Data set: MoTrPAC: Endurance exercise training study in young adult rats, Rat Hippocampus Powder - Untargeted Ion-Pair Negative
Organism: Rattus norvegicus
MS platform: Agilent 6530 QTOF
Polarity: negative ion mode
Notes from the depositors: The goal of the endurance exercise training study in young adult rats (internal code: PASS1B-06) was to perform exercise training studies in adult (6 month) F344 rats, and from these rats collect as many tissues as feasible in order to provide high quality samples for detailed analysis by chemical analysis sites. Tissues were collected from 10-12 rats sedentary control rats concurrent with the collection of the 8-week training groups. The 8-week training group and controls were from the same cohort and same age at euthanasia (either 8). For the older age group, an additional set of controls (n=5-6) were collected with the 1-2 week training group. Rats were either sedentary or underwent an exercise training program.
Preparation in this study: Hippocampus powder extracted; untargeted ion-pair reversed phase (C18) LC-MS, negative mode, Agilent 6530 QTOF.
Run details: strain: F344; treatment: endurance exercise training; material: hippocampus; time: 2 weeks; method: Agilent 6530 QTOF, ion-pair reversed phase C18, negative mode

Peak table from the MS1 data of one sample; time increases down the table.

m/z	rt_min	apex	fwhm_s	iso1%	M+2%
316.913	14.56	1.9e3	25	-	-
907.998	14.56	1.6e3	10	-	-
112.984	14.56	1.6e3	31	-	-
632.275	14.56	1.4e3	7	-	-
553.993	14.56	1.2e3	25	-	-
914.022	14.56	1.1e3	7	-	-
1128.036	14.57	1.7e3	13	-	-
1117.026	14.57	1.4e3	7	-	-
1123.027	14.57	1.4e3	8	-	-
1106.034	14.57	1.3e3	14	-	-
1044.030	14.57	1.3e3	14	-	-
962.007	14.57	1.3e3	13	-	-
323.165	14.57	1.3e3	21	-	-
1089.023	14.57	1.1e3	14	-	-
130.942	14.59	3.9e3	28	-	-
567.095	14.59	2.0e3	13	-	-
822.594	14.59	1.9e3	14	45	-
279.156	14.59	1.5e3	9	-	-
495.322	14.59	1.2e3	7	-	-
1056.040	14.59	1.2e3	5	63	-
1016.026	14.59	1.1e3	14	82	-
938.004	14.59	1.1e3	15	-	-
1121.034	14.59	1.1e3	10	-	-
906.012	14.61	3.9e3	11	43	-
572.312	14.61	3.8e3	19	47	-
1075.981	14.61	2.9e3	11	-	-
484.279	14.61	2.6e3	10	-	-
279.163	14.61	1.8e3	6	-	-
1155.187	14.61	1.7e3	9	-	-
1170.030	14.61	1.6e3	17	-	-
1168.046	14.61	1.5e3	16	-	-
1012.026	14.61	1.5e3	7	-	-
471.261	14.61	1.4e3	7	-	-
1026.030	14.61	1.3e3	13	-	-
1064.034	14.61	1.3e3	13	-	-
551.322	14.61	1.3e3	12	-	-
1135.038	14.61	1.2e3	6	-	-
551.032	14.61	1.1e3	19	-	-
1042.034	14.61	1.1e3	13	-	-
1061.025	14.61	1.1e3	10	-	-
1105.033	14.61	1.0e3	13	-	-
623.344	14.62	4.3e3	9	53	-
227.201	14.62	4.0e3	8	-	-
990.993	14.62	3.8e3	13	-	-
730.304	14.62	3.8e3	9	47	-
745.470	14.62	3.3e3	6	-	-
518.271	14.62	2.4e3	6	-	-
985.236	14.62	2.4e3	9	34	-
767.449	14.62	2.4e3	4	-	-
1160.945	14.62	2.3e3	12	-	-
505.348	14.62	2.3e3	9	-	-
1046.028	14.62	1.8e3	14	50	84
390.312	14.62	1.5e3	16	-	-
1022.028	14.62	1.5e3	20	-	-
1088.029	14.62	1.4e3	14	-	-
602.333	14.62	1.1e3	6	-	-
323.169	14.62	1.1e3	8	-	-
1064.459	14.62	1.1e3	6	-	-
1024.034	14.62	1.0e3	10	-	-
1082.032	14.62	1.0e3	14	-	-
1145.038	14.62	1.0e3	17	-	-
952.031	14.62	1.0e3	9	-	-
645.315	14.64	4.3e3	11	-	-
905.994	14.64	4.1e3	10	-	-
505.338	14.64	2.0e3	10	-	-
496.302	14.66	4.8e3	13	-	-
815.281	14.66	3.5e3	9	47	-
1123.400	14.66	2.6e3	9	-	-
478.150	14.66	2.4e3	9	-	-
810.600	14.66	2.3e3	19	-	-
353.200	14.66	2.3e3	6	-	-
1039.429	14.66	2.2e3	9	-	-
1070.213	14.66	2.1e3	9	-	-
554.455	14.66	2.1e3	5	-	-
982.022	14.66	1.6e3	16	-	-
560.152	14.66	1.5e3	7	-	-
512.315	14.66	1.4e3	9	-	-
1102.040	14.66	1.4e3	10	-	-
402.297	14.66	1.3e3	9	-	-
1148.049	14.66	1.3e3	12	-	-
565.334	14.66	1.1e3	13	-	-
1074.035	14.66	1.1e3	13	-	-
557.428	14.67	3.5e3	17	-	-
646.326	14.67	3.5e3	9	41	-
900.259	14.67	3.3e3	9	-	-
931.466	14.67	3.1e3	9	59	-
302.168	14.67	3.0e3	6	-	-
954.448	14.67	2.8e3	10	45	-
902.425	14.67	2.5e3	7	52	-
475.176	14.67	2.1e3	10	-	-
586.328	14.67	1.8e3	19	-	-
824.556	14.67	1.7e3	8	-	-
557.177	14.67	1.5e3	12	-	-
625.344	14.67	1.5e3	6	-	-
1172.039	14.67	1.4e3	7	62	-
822.036	14.67	1.3e3	10	-	-
1052.024	14.67	1.2e3	8	-	-
554.297	14.69	1.5e3	12	-	-
143.992	14.69	1.2e3	22	-	-
1108.019	14.69	1.2e3	11	-	-
1056.021	14.69	1.1e3	7	-	-
647.315	14.69	1.0e3	17	-	-
490.366	14.69	1.0e3	12	-	-
481.257	14.71	4.2e3	9	22	-
734.412	14.71	3.1e3	5	-	-
880.444	14.71	2.2e3	8	-	-
199.170	14.71	1.8e3	5	-	-
607.378	14.71	1.3e3	7	-	-
390.000	14.71	1.3e3	12	-	-
813.245	14.71	1.2e3	6	-	-
1009.387	14.71	1.1e3	6	-	-
580.341	14.71	1.1e3	5	-	-
1124.406	14.71	1.1e3	11	-	-
956.007	14.71	1.0e3	16	-	-
475.336	14.71	1.0e3	10	-	-
953.446	14.72	4.7e3	10	-	-
1038.424	14.72	3.4e3	10	-	-
397.228	14.72	2.2e3	6	-	-
728.266	14.72	2.1e3	5	-	-
491.322	14.72	1.7e3	19	-	-
526.317	14.72	1.7e3	5	46	-
632.281	14.72	1.6e3	14	-	-
783.295	14.74	3.4e3	5	-	-
570.331	14.74	2.4e3	19	-	-
731.623	14.74	1.9e3	19	-	-
616.254	14.74	1.8e3	5	-	-
1185.090	14.74	1.6e3	5	-	-
633.284	14.74	1.4e3	7	-	-
871.247	14.74	1.4e3	4	-	-
528.475	14.74	1.3e3	8	-	-
914.071	14.74	1.2e3	5	-	-
811.599	14.74	1.0e3	11	-	-
327.195	14.76	4.4e3	12	-	-
1044.176	14.76	4.1e3	7	40	-
507.273	14.76	3.5e3	10	-	-
786.270	14.76	2.7e3	6	-	-
1129.153	14.76	2.6e3	8	55	-
1015.139	14.76	1.6e3	11	-	-
441.253	14.76	1.5e3	5	-	-
485.278	14.76	1.5e3	7	-	-
1189.567	14.76	1.4e3	4	-	-
529.299	14.76	1.3e3	7	-	-
1134.034	14.76	1.3e3	4	-	-
1162.038	14.76	1.1e3	7	-	-
640.252	14.77	4.6e3	10	41	-
590.252	14.77	4.6e3	8	31	-
760.207	14.77	4.5e3	7	-	-
494.332	14.77	3.5e3	19	-	-
845.182	14.77	3.1e3	8	38	-
557.283	14.77	2.8e3	10	-	-
930.161	14.77	2.3e3	8	-	-
533.288	14.77	2.2e3	9	-	-
1100.111	14.77	1.8e3	8	-	-
787.612	14.77	1.5e3	17	66	-
387.026	14.77	1.2e3	19	-	-
1184.034	14.77	1.2e3	8	-	-
472.339	14.77	1.1e3	14	-	-
522.303	14.79	4.7e3	7	-	-
496.314	14.79	4.0e3	9	47	-
393.261	14.79	3.5e3	6	-	-
532.277	14.79	3.3e3	12	-	-
253.218	14.79	3.2e3	9	-	-
822.611	14.79	1.8e3	19	-	-
316.921	14.79	1.3e3	16	-	-
894.462	14.79	1.2e3	6	-	-
967.464	14.79	1.2e3	7	-	-
1006.017	14.79	1.1e3	15	-	-
732.622	14.79	1.0e3	14	-	-
728.596	14.81	1.1e3	8	-	-
786.205	14.81	1.0e3	6	-	-
557.384	14.82	4.2e3	4	32	-
410.205	14.82	4.1e3	4	-	-
532.236	14.82	4.0e3	4	-	-
297.131	14.82	3.2e3	11	-	-
980.946	14.82	3.2e3	11	-	-
701.234	14.82	2.3e3	5	-	-
822.552	14.82	2.0e3	11	-	-
542.265	14.82	1.5e3	8	-	-
666.047	14.82	1.5e3	9	-	-
592.258	14.82	1.5e3	10	-	-
393.143	14.82	1.4e3	6	-	-
475.294	14.82	1.3e3	9	-	-
411.166	14.84	4.5e3	9	-	-
727.644	14.84	1.7e3	19	-	-
823.616	14.84	1.5e3	11	-	-
558.432	14.84	1.1e3	11	-	-
507.235	14.85	4.6e3	7	-	-
557.343	14.85	3.7e3	8	-	-
658.370	14.85	3.0e3	7	-	-
688.233	14.85	2.6e3	10	-	-
758.279	14.85	2.3e3	9	-	-
489.155	14.85	2.2e3	8	-	-
667.575	14.85	1.9e3	11	61	-
848.388	14.85	1.8e3	6	-	-
408.161	14.85	1.8e3	9	-	-
721.361	14.85	1.6e3	6	-	-
586.283	14.85	1.4e3	11	-	-
751.020	14.85	1.2e3	10	-	-
583.245	14.85	1.2e3	10	-	-
378.129	14.85	1.1e3	8	-	-
